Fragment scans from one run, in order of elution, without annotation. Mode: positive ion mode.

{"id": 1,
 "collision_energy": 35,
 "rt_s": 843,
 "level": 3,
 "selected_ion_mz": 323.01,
 "ms2": [[146.023, 71], [263.038, 4], [304.950, 100]]}

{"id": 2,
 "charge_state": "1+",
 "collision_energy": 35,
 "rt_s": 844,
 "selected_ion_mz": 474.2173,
 "ms2": [[150.051, 3], [187.125, 6], [244.202, 4], [258.979, 5], [269.210, 11], [287.749, 5], [289.112, 7], [293.099, 3], [293.867, 69], [306.707, 12], [311.905, 100], [315.305, 4], [324.290, 9], [324.897, 51], [343.083, 6], [429.749, 37], [454.947, 6], [456.091, 23]]}

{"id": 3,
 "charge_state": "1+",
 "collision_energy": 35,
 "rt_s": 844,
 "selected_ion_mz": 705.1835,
 "ms2": [[543.258, 100]]}

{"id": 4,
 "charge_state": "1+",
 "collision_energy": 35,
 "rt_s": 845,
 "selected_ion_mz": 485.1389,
 "ms2": [[146.064, 4], [304.865, 9], [323.089, 100]]}

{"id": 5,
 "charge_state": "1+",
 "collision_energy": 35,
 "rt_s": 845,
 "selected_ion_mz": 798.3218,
 "ms2": [[306.758, 2], [324.907, 77], [342.932, 14], [486.937, 100], [504.741, 22], [606.300, 3], [636.201, 45], [780.648, 3]]}

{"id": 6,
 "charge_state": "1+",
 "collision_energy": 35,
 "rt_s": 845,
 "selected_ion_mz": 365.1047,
 "ms2": [[185.024, 60], [203.071, 100], [346.938, 9]]}

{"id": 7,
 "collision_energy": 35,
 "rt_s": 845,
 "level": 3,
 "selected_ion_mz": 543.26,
 "ms2": [[140.293, 100]]}

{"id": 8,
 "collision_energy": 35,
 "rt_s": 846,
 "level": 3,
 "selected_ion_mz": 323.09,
 "ms2": [[146.027, 67], [304.951, 100]]}

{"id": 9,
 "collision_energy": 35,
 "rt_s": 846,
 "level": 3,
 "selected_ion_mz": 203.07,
 "ms2": [[185.089, 100], [191.748, 46]]}

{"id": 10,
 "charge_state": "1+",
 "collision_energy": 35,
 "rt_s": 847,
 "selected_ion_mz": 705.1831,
 "ms2": [[543.192, 100]]}

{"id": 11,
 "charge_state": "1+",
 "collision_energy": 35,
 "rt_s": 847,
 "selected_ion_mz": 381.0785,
 "ms2": [[115.019, 7], [133.091, 6], [172.147, 4], [200.938, 41], [213.116, 5], [218.962, 64], [222.932, 5], [233.238, 7], [246.169, 15], [246.986, 3], [249.071, 100], [250.059, 18], [261.214, 3], [262.087, 4], [275.075, 18], [290.286, 3], [321.164, 8], [336.158, 2], [336.973, 93], [339.340, 5], [343.385, 10], [344.109, 2], [345.006, 3], [362.414, 14], [363.094, 78], [371.129, 14], [372.332, 2]]}

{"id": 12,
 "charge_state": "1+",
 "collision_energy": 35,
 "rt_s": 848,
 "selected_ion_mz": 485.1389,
 "ms2": [[146.003, 4], [304.886, 8], [323.024, 100], [467.059, 2]]}

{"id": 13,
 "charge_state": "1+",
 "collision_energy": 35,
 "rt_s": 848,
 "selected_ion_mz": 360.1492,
 "ms2": [[126.905, 3], [197.880, 2], [258.747, 6], [288.852, 16], [306.365, 5], [307.194, 2], [316.312, 5], [324.849, 100], [328.906, 2], [342.235, 23], [342.995, 97], [351.163, 6]]}

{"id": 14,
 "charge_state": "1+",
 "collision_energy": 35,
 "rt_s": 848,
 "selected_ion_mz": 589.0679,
 "ms2": [[276.960, 8], [289.113, 2], [306.900, 13], [319.088, 4], [336.759, 11], [366.927, 19], [372.905, 2], [391.050, 11], [396.112, 2], [396.953, 18], [408.006, 3], [409.021, 48], [425.917, 3], [426.993, 100], [469.061, 2], [544.232, 8], [545.150, 9], [570.998, 11]]}

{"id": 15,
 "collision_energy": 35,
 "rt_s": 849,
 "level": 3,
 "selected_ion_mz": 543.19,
 "ms2": [[387.608, 100], [477.328, 54]]}

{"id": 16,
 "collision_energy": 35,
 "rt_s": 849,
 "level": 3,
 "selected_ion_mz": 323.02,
 "ms2": [[145.965, 86], [263.104, 4], [304.983, 100]]}

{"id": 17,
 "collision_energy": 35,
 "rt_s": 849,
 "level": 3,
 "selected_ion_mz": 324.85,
 "ms2": [[162.861, 100], [271.099, 18]]}

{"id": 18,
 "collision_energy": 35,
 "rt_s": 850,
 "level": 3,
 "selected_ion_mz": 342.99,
 "ms2": [[162.693, 100], [325.210, 90]]}

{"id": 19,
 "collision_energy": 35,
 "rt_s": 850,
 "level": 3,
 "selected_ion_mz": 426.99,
 "ms2": [[261.053, 3], [306.973, 56], [319.050, 22], [336.889, 23], [364.857, 4], [366.997, 100], [380.028, 5], [391.086, 8], [408.435, 6], [409.061, 23]]}

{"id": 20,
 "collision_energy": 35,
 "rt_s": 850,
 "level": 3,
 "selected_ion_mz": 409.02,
 "ms2": [[216.749, 5], [244.822, 5], [299.113, 3], [302.991, 5], [304.852, 4], [311.115, 5], [346.852, 11], [391.094, 100]]}

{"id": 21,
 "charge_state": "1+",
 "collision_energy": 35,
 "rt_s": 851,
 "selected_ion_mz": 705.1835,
 "ms2": [[543.187, 100]]}

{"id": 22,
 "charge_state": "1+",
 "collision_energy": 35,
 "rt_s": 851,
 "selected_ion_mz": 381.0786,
 "ms2": [[201.024, 40], [207.130, 3], [219.082, 100], [222.952, 5], [232.951, 2], [234.277, 2], [248.963, 40], [250.258, 7], [261.149, 6], [264.015, 6], [274.988, 4], [280.005, 4], [290.944, 12], [301.199, 5], [320.924, 4], [330.258, 8], [335.983, 20], [337.067, 87], [344.302, 14], [351.226, 10], [361.692, 5], [363.014, 45]]}

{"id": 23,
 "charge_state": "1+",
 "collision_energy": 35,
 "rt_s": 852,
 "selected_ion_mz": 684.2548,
 "ms2": [[304.977, 3], [325.041, 21], [341.047, 11], [392.328, 9], [416.357, 2], [428.944, 4], [434.319, 5], [447.672, 6], [485.968, 11], [486.807, 86], [491.997, 18], [504.897, 100], [533.638, 2], [541.582, 7], [552.141, 3], [555.508, 8], [591.397, 3], [603.228, 3], [612.521, 3], [629.596, 6], [647.915, 3], [649.045, 5], [652.986, 28], [656.878, 9], [666.627, 10], [674.201, 9], [675.912, 3]]}

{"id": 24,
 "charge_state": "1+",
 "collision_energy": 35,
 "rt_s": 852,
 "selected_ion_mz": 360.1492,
 "ms2": [[198.035, 5], [258.791, 5], [276.765, 5], [289.106, 10], [305.933, 2], [306.791, 6], [324.802, 100], [343.087, 38], [350.899, 2]]}

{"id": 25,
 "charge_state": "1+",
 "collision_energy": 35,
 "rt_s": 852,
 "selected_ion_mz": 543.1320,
 "ms2": [[306.860, 3], [321.016, 2], [345.116, 3], [368.857, 3], [371.246, 3], [381.187, 100], [414.033, 4], [476.079, 2], [507.162, 3], [525.381, 2]]}

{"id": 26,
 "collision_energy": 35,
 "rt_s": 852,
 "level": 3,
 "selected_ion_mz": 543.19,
 "ms2": [[235.629, 100]]}

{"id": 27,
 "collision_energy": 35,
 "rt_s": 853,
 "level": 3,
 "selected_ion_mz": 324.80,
 "ms2": [[162.737, 23], [252.657, 76], [269.290, 40], [270.984, 100]]}

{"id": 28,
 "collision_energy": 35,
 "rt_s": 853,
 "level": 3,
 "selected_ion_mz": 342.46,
 "ms2": [[213.824, 68], [253.184, 53], [273.744, 100], [325.250, 37]]}

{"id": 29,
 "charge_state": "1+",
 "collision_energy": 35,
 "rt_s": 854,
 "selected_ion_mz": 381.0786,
 "ms2": [[159.055, 7], [200.969, 72], [205.186, 12], [219.038, 100], [235.060, 6], [249.128, 12], [293.166, 5], [299.702, 30], [315.769, 19], [319.104, 13], [320.029, 4], [337.087, 72], [351.659, 30], [362.414, 16], [363.152, 49], [364.056, 20]]}

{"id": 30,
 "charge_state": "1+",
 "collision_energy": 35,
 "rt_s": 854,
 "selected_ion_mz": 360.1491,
 "ms2": [[162.858, 6], [180.154, 4], [197.989, 3], [258.739, 2], [276.235, 4], [276.875, 4], [288.869, 14], [306.879, 12], [316.159, 7], [324.116, 11], [324.821, 100], [342.186, 23], [342.953, 69]]}

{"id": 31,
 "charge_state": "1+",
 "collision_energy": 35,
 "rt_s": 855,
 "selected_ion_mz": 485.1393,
 "ms2": [[163.003, 16], [229.185, 2], [245.094, 3], [304.157, 4], [306.870, 12], [323.213, 18], [324.002, 17], [324.990, 100], [341.661, 3], [358.318, 3], [375.680, 2], [388.983, 6], [395.246, 3], [396.863, 3], [420.004, 3], [425.023, 4], [445.710, 6], [450.975, 4], [457.115, 3], [469.251, 4], [478.528, 3]]}

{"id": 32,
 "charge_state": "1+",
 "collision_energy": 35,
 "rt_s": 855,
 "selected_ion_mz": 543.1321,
 "ms2": [[277.186, 3], [381.114, 100], [396.818, 4], [409.095, 8], [453.391, 2]]}

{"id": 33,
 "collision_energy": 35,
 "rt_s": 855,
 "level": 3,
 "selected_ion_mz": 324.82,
 "ms2": [[212.628, 100], [306.728, 56]]}

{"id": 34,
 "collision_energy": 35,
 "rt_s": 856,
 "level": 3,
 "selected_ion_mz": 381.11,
 "ms2": [[318.029, 37], [323.180, 28], [363.116, 100]]}

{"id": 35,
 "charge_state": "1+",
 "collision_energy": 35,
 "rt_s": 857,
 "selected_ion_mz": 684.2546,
 "ms2": [[241.138, 7], [292.949, 3], [311.663, 5], [318.807, 2], [324.946, 31], [342.021, 2], [342.886, 6], [429.112, 7], [486.883, 87], [487.917, 6], [494.007, 4], [504.284, 41], [505.012, 100], [512.570, 5], [522.198, 12], [554.403, 5], [578.125, 5], [585.438, 3], [611.921, 3], [622.109, 2], [639.762, 30], [647.878, 25], [664.124, 4], [668.515, 2], [674.401, 6]]}

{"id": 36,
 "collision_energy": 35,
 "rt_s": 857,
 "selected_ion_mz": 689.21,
 "ms2": [[527.291, 100]]}

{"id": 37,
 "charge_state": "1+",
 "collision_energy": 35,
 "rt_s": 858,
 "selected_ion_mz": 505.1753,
 "ms2": [[163.006, 19], [196.243, 9], [271.014, 30], [283.249, 13], [301.182, 12], [314.749, 13], [324.940, 100], [329.047, 18], [340.942, 16], [342.952, 60], [366.683, 14], [371.149, 22], [376.111, 19], [387.165, 13], [407.132, 73], [429.809, 28], [442.091, 18], [453.223, 97], [461.194, 20], [473.117, 61], [485.230, 45], [487.346, 5]]}

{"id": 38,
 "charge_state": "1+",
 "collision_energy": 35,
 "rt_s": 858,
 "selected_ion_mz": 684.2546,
 "ms2": [[325.752, 23], [342.987, 24], [385.407, 10], [408.927, 22], [429.943, 36], [448.034, 5], [450.376, 10], [455.532, 6], [462.870, 17], [474.865, 31], [487.220, 47], [488.203, 50], [493.004, 16], [495.777, 8], [504.769, 10], [505.602, 50], [513.590, 15], [518.021, 16], [522.263, 7], [533.022, 19], [555.246, 14], [594.856, 20], [622.182, 41], [636.343, 100], [638.255, 21], [640.684, 45], [647.095, 32], [648.702, 38]]}

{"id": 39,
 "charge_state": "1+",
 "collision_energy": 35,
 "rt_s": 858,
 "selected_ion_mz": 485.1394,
 "ms2": [[146.084, 3], [162.857, 19], [271.231, 2], [276.740, 3], [279.315, 2], [288.984, 4], [297.074, 2], [305.907, 2], [306.784, 5], [323.139, 12], [324.358, 17], [325.081, 100], [389.170, 4], [397.054, 8], [443.171, 5], [450.977, 3], [468.684, 13], [469.305, 9]]}

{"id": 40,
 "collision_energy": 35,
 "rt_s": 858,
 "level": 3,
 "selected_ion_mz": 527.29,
 "ms2": [[305.076, 5], [347.258, 10], [365.216, 86], [407.235, 13], [437.242, 24], [467.329, 100], [509.374, 17]]}

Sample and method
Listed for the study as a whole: food metagenome, blank sample
MS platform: LTQ-FT (Thermo Fisher Scientific)
Sample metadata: food: Tofu; organism: food metagenome
Project: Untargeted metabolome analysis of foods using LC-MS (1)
